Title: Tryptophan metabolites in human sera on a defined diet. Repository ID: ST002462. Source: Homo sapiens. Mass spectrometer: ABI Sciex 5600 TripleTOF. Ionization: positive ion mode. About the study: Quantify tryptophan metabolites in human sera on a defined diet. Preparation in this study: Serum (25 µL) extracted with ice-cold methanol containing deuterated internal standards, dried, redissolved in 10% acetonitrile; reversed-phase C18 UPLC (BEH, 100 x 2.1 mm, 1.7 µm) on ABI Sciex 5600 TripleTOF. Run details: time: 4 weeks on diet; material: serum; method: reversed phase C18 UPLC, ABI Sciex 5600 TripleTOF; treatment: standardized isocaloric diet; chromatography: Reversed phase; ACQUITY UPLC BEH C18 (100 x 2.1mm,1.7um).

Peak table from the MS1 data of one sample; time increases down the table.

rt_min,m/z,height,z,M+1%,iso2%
9.35,325.200,1.5e2,-,-,-
9.35,169.104,1.5e2,-,-,-
9.35,159.133,1.4e2,-,-,-
9.35,127.051,1.2e2,-,-,-
9.35,100.084,1.1e2,-,-,-
9.35,235.123,8.9e1,-,-,-
9.35,175.132,8.8e1,-,-,-
9.35,163.092,7.3e1,-,-,-
9.35,249.178,5.9e1,-,-,-
9.39,194.105,1.9e2,-,-,-
9.43,209.140,7.8e2,-,-,-
9.43,315.216,6.1e2,-,-,-
9.43,294.238,4.8e2,-,-,-
9.43,241.169,4.4e2,-,-,-
9.43,53.016,3.9e2,-,-,-
9.43,183.121,2.4e2,-,-,-
9.43,305.194,1.6e2,-,-,-
9.43,171.015,1.4e2,-,-,-
9.43,265.174,1.3e2,-,-,-
9.43,149.075,1.1e2,-,-,-
9.43,141.083,8.9e1,-,-,-
9.43,158.168,6.9e1,-,-,-
9.47,126.974,6.1e2,-,-,-
9.47,271.237,4.8e2,-,-,-
9.47,403.143,2.6e2,-,-,-
9.47,274.119,2.5e2,-,-,-
9.47,253.223,2.4e2,-,-,-
9.47,226.205,1.7e2,-,-,-
9.47,188.089,1.5e2,-,-,-
9.47,166.103,1.2e2,-,-,-
9.47,135.093,1.1e2,-,-,-
9.47,212.905,9.4e1,-,-,-
9.47,172.009,7.8e1,-,-,-
9.47,144.997,6.5e1,-,-,-
9.51,235.158,1.8e2,-,-,-
9.51,144.079,1.0e2,-,-,-
9.51,135.958,1.0e2,-,-,-
9.51,225.985,9.5e1,-,-,-
9.51,245.107,6.3e1,-,-,-
9.51,353.233,5.7e1,-,-,-
9.55,89.947,9.8e2,-,-,-
9.55,115.974,7.8e2,-,-,-
9.55,145.944,7.5e2,-,-,-
9.55,122.107,6.5e2,-,-,-
9.55,100.965,5.9e2,-,-,-
9.55,294.278,5.5e2,-,-,-
9.55,113.973,5.5e2,-,-,-
9.55,149.038,5.4e2,-,-,-
9.55,334.170,5.3e2,-,-,-
9.55,236.966,5.0e2,-,-,-
9.55,195.933,5.0e2,1,11,-
9.55,249.140,4.7e2,-,-,-
9.55,214.205,4.5e2,-,-,-
9.55,353.362,4.5e2,-,-,-
9.55,205.108,4.1e2,1,19,-
9.55,156.982,3.8e2,-,-,-
9.55,97.963,3.7e2,-,-,-
9.55,191.128,3.2e2,-,-,-
9.55,84.966,3.0e2,-,-,-
9.55,141.003,2.9e2,-,-,-
9.55,142.980,2.9e2,-,-,-
9.55,90.514,2.4e2,-,-,-
9.55,197.174,2.4e2,-,-,-
9.55,393.344,2.3e2,-,-,-
9.55,367.345,2.2e2,-,-,-
9.55,311.186,2.2e2,-,-,-
9.55,195.159,2.1e2,-,-,-
9.55,271.182,1.8e2,-,-,-
9.55,125.998,1.8e2,-,-,-
9.55,102.100,1.7e2,-,-,-
9.55,234.010,1.6e2,-,-,-
9.55,303.921,1.6e2,-,-,-
9.55,128.082,1.6e2,-,-,-
9.55,186.004,1.5e2,-,-,-
9.55,358.245,1.5e2,-,-,-
9.55,327.118,1.5e2,-,-,-
9.55,163.127,1.4e2,-,-,-
9.55,86.066,1.4e2,-,-,-
9.55,171.097,1.3e2,-,-,-
9.55,144.011,1.3e2,-,-,-
9.55,115.950,1.2e2,-,-,-
9.55,133.943,1.2e2,-,-,-
9.55,99.053,1.1e2,-,-,-
9.55,182.981,8.3e1,-,-,-
9.58,369.234,2.3e2,-,-,-
9.58,261.161,2.2e2,-,-,-
9.58,329.235,1.8e2,-,-,-
9.58,197.140,1.1e2,-,-,-
9.62,336.170,2.3e2,-,-,-
9.62,131.964,2.1e2,-,-,-
9.62,175.995,1.9e2,-,-,-
9.62,99.957,1.9e2,-,-,-
9.62,302.176,1.8e2,-,-,-
9.62,233.141,1.4e2,-,-,-
9.62,90.953,1.4e2,-,-,-
9.62,111.973,6.2e1,-,-,-
9.66,155.122,6.6e2,-,-,-
9.66,355.151,4.9e2,-,-,-
9.66,207.160,2.6e2,-,-,-
9.66,140.085,1.8e2,-,-,-
